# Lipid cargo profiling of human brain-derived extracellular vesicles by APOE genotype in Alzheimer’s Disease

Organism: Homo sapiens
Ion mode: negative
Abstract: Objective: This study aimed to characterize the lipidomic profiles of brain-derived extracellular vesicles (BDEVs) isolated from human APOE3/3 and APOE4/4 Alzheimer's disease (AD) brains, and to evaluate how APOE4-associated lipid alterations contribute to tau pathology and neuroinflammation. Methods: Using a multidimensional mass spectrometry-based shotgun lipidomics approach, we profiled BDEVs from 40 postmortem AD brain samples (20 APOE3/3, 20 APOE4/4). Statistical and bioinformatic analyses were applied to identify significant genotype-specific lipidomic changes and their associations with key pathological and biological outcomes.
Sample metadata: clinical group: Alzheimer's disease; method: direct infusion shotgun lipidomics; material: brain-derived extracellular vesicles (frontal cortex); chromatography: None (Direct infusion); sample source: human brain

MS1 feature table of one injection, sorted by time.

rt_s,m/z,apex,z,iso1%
2,845.568,1.1e5,-,-
2,812.662,9.7e4,-,-
2,755.579,7.7e4,-,-
3,826.679,1.5e5,-,-
3,852.506,9.9e4,3,229
3,830.630,9.3e4,-,-
3,740.013,8.9e4,-,-
3,793.536,2.1e5,-,-
3,830.522,2.0e5,-,-
3,851.639,1.9e5,-,-
3,821.632,1.7e5,-,-
3,875.679,1.6e5,-,-
3,743.543,1.4e5,-,-
3,846.623,1.3e5,-,-
3,860.657,1.2e5,-,-
3,780.517,1.2e5,-,-
3,817.540,1.2e5,-,-
3,671.344,1.1e5,-,-
3,851.660,1.0e5,-,-
3,781.538,9.3e4,-,-
3,872.568,7.5e4,-,-
3,830.554,7.0e4,-,-
3,850.667,6.6e4,-,-
4,826.561,1.7e5,-,-
4,824.663,1.4e5,1,56
4,743.488,1.4e5,-,-
4,876.590,1.4e5,-,-
4,742.498,1.2e5,-,-
4,832.609,8.6e4,-,-
4,786.853,2.1e5,-,-
5,863.614,2.1e5,-,-
5,782.534,1.7e5,-,-
5,818.533,1.4e5,1,72
5,779.580,1.4e5,-,-
5,821.518,1.2e5,-,-
5,671.595,1.1e5,-,-
5,879.671,1.0e5,-,-
5,808.668,9.9e4,-,-
5,877.655,9.3e4,-,-
5,780.569,2.1e5,-,-
5,809.939,1.1e5,-,-
6,832.645,2.1e5,1,43
6,780.534,2.0e5,-,-
6,795.598,1.8e5,-,-
6,792.555,1.8e5,-,-
6,901.628,1.7e5,-,-
6,875.930,1.7e5,-,-
6,958.922,1.7e5,-,-
6,728.524,1.6e5,-,-
6,791.542,1.5e5,-,-
6,919.676,1.4e5,-,-
6,729.564,1.4e5,-,-
6,820.854,1.4e5,-,-
6,818.629,1.4e5,-,-
6,886.511,1.3e5,-,-
6,845.538,1.3e5,-,-
6,840.535,1.3e5,-,-
6,949.530,1.3e5,-,-
6,714.302,1.3e5,-,-
6,843.633,1.2e5,-,-
6,916.619,1.2e5,-,-
6,828.578,1.2e5,-,-
6,831.525,1.1e5,-,-
6,676.949,1.0e5,-,-
6,700.602,1.0e5,-,-
6,823.533,1.0e5,-,-
6,830.593,9.7e4,-,-
6,920.927,9.5e4,-,-
6,835.647,8.4e4,-,-
6,936.673,8.4e4,-,-
6,761.554,8.4e4,-,-
6,872.640,8.3e4,-,-
6,720.941,7.9e4,-,-
6,884.570,7.8e4,-,-
6,903.609,2.0e5,-,-
6,853.580,1.9e5,-,-
6,764.521,1.6e5,-,-
6,798.532,1.6e5,-,-
6,745.559,1.5e5,-,-
6,754.576,1.4e5,-,-
6,737.493,1.4e5,-,-
6,813.585,1.3e5,-,-
6,739.005,1.2e5,-,-
6,965.561,1.1e5,-,-
6,808.932,1.0e5,-,-
6,819.492,1.0e5,-,-
6,756.556,9.1e4,-,-
7,931.639,1.2e5,-,-
7,667.945,9.1e4,-,-
7,820.934,8.1e4,-,-
7,758.936,7.8e4,-,-
7,565.439,2.0e5,-,-
7,858.626,1.8e5,-,-
7,844.536,1.7e5,-,-
7,892.535,1.7e5,-,-
7,975.924,1.4e5,-,-
7,934.540,1.2e5,-,-
7,800.509,1.1e5,-,-
7,902.546,9.6e4,-,-
7,683.502,8.1e4,-,-
